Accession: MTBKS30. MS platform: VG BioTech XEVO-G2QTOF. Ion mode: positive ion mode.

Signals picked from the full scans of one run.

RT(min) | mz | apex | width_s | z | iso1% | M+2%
10.37 | 251.139 | 1.3e2 | 1 | - | - | -
10.37 | 195.991 | 2.0e2 | 2 | - | - | -
10.37 | 255.235 | 1.7e2 | 6 | - | - | -
10.37 | 141.986 | 1.7e2 | 2 | - | - | -
10.37 | 160.980 | 1.3e2 | 1 | - | - | -
10.38 | 381.079 | 1.7e2 | 2 | - | - | -
10.38 | 176.091 | 1.2e2 | 2 | - | - | -
10.38 | 149.020 | 1.2e2 | 4 | - | - | -
10.38 | 147.079 | 1.8e2 | 2 | - | - | -
10.39 | 188.958 | 2.4e2 | 4 | - | - | -
10.39 | 465.259 | 2.0e2 | 2 | - | - | -
10.39 | 297.240 | 1.4e2 | 1 | - | - | -
10.39 | 182.964 | 1.7e2 | 4 | - | - | -
10.39 | 313.267 | 2.1e2 | 2 | - | - | -
10.39 | 190.960 | 1.7e2 | 5 | - | - | -
10.40 | 224.988 | 1.3e2 | 3 | - | - | -
10.40 | 171.142 | 1.5e2 | 3 | - | - | -
10.41 | 284.910 | 2.6e2 | 7 | - | - | -
10.41 | 158.962 | 1.7e2 | 3 | - | - | -
10.41 | 130.052 | 3.0e2 | 2 | - | - | -
10.41 | 267.265 | 2.4e2 | 2 | - | - | -
10.41 | 160.983 | 2.0e2 | 3 | - | - | -
10.41 | 114.016 | 1.4e2 | 6 | - | - | -
10.41 | 178.988 | 1.3e2 | 4 | - | - | -
10.41 | 91.007 | 1.2e2 | 2 | - | - | -
10.42 | 110.020 | 1.7e2 | 5 | - | - | -
10.42 | 99.512 | 1.4e2 | 1 | - | - | -
10.42 | 163.037 | 2.7e2 | 3 | - | - | -
10.42 | 147.075 | 1.6e2 | 2 | - | - | -
10.43 | 156.993 | 2.0e2 | 2 | - | - | -
10.43 | 153.126 | 1.4e2 | 7 | - | - | -
10.43 | 169.086 | 1.3e2 | 3 | - | - | -
10.43 | 131.532 | 3.0e2 | 10 | - | - | -
10.43 | 141.985 | 1.6e2 | 2 | - | - | -
10.43 | 132.530 | 1.8e2 | 2 | - | - | -
10.43 | 449.108 | 1.5e2 | 1 | - | - | -
10.43 | 256.913 | 1.3e2 | 4 | - | - | -
10.43 | 151.034 | 1.3e2 | 4 | - | - | -
10.44 | 256.920 | 1.5e2 | 2 | - | - | -
10.44 | 147.928 | 1.5e2 | 5 | - | - | -
10.44 | 156.989 | 2.8e2 | 3 | - | - | -
10.44 | 188.958 | 2.6e2 | 1 | - | - | -
10.44 | 190.955 | 1.9e2 | 1 | - | - | -
10.45 | 184.990 | 4.2e2 | 3 | - | - | -
10.45 | 186.984 | 2.9e2 | 5 | - | - | -
10.45 | 182.961 | 2.2e2 | 2 | - | - | -
10.45 | 195.994 | 1.4e2 | 2 | - | - | -
10.45 | 186.978 | 2.8e2 | 6 | - | - | -
10.45 | 297.243 | 1.6e2 | 4 | - | - | -
10.45 | 174.958 | 1.3e2 | 3 | - | - | -
10.46 | 100.510 | 1.2e2 | 2 | - | - | -
10.47 | 148.059 | 2.5e2 | 4 | - | - | -
10.47 | 112.514 | 1.4e2 | 6 | - | - | -
10.47 | 223.985 | 4.2e2 | 4 | - | - | -
10.47 | 255.212 | 3.8e2 | 4 | 1 | 18 | -
10.47 | 281.247 | 2.1e2 | 6 | - | - | -
10.47 | 147.078 | 1.4e2 | 5 | - | - | -
10.47 | 449.114 | 1.4e2 | 2 | - | - | -
10.48 | 255.237 | 1.7e2 | 3 | - | - | -
10.51 | 141.982 | 4.4e2 | 2 | - | - | -
10.51 | 283.256 | 3.4e2 | 4 | - | - | -
10.51 | 163.039 | 2.6e2 | 10 | - | - | -
10.51 | 85.078 | 1.9e2 | 3 | - | - | -
10.51 | 116.070 | 1.4e2 | 5 | - | - | -
10.51 | 106.087 | 1.4e2 | 6 | - | - | -
10.51 | 313.282 | 3.7e2 | 3 | 1 | 28 | -
10.51 | 283.268 | 3.4e2 | 6 | - | - | -
10.51 | 140.993 | 2.3e2 | 8 | - | - | -
10.51 | 156.994 | 1.9e2 | 4 | - | - | -
10.51 | 101.068 | 1.8e2 | 6 | - | - | -
10.52 | 186.982 | 3.7e2 | 3 | - | - | -
10.52 | 255.206 | 2.5e2 | 2 | - | - | -
10.52 | 131.536 | 2.2e2 | 4 | - | - | -
10.53 | 284.916 | 2.4e2 | 3 | - | - | -
10.53 | 171.148 | 1.8e2 | 3 | - | - | -
10.53 | 186.989 | 1.5e2 | 4 | - | - | -
10.53 | 85.075 | 2.6e2 | 2 | - | - | -
10.53 | 182.965 | 2.2e2 | 6 | - | - | -
10.53 | 91.505 | 2.2e2 | 2 | - | - | -
10.53 | 147.931 | 2.2e2 | 3 | - | - | -
10.53 | 148.063 | 1.8e2 | 5 | - | - | -
10.54 | 190.958 | 1.9e2 | 8 | - | - | -
10.54 | 132.533 | 1.3e2 | 4 | - | - | -
10.54 | 101.071 | 1.9e2 | 3 | - | - | -
10.55 | 223.987 | 4.2e2 | 1 | - | - | -
10.55 | 148.056 | 1.6e2 | 2 | - | - | -
10.55 | 183.961 | 1.3e2 | 2 | - | - | -
10.55 | 137.966 | 1.2e2 | 2 | - | - | -
10.55 | 186.981 | 3.8e2 | 5 | - | - | -
10.55 | 149.930 | 2.1e2 | 1 | - | - | -
10.56 | 149.025 | 1.9e2 | 1 | - | - | -
10.56 | 109.522 | 1.6e2 | 1 | - | - | -
10.56 | 301.218 | 1.4e2 | 2 | - | - | -
10.56 | 110.020 | 1.3e2 | 4 | - | - | -
10.56 | 286.907 | 1.2e2 | 1 | - | - | -
10.57 | 165.985 | 1.6e2 | 8 | - | - | -
10.57 | 182.956 | 1.5e2 | 1 | - | - | -
10.57 | 223.981 | 3.2e2 | 1 | - | - | -
10.57 | 147.928 | 1.5e2 | 3 | - | - | -
10.58 | 91.508 | 1.4e2 | 2 | - | - | -
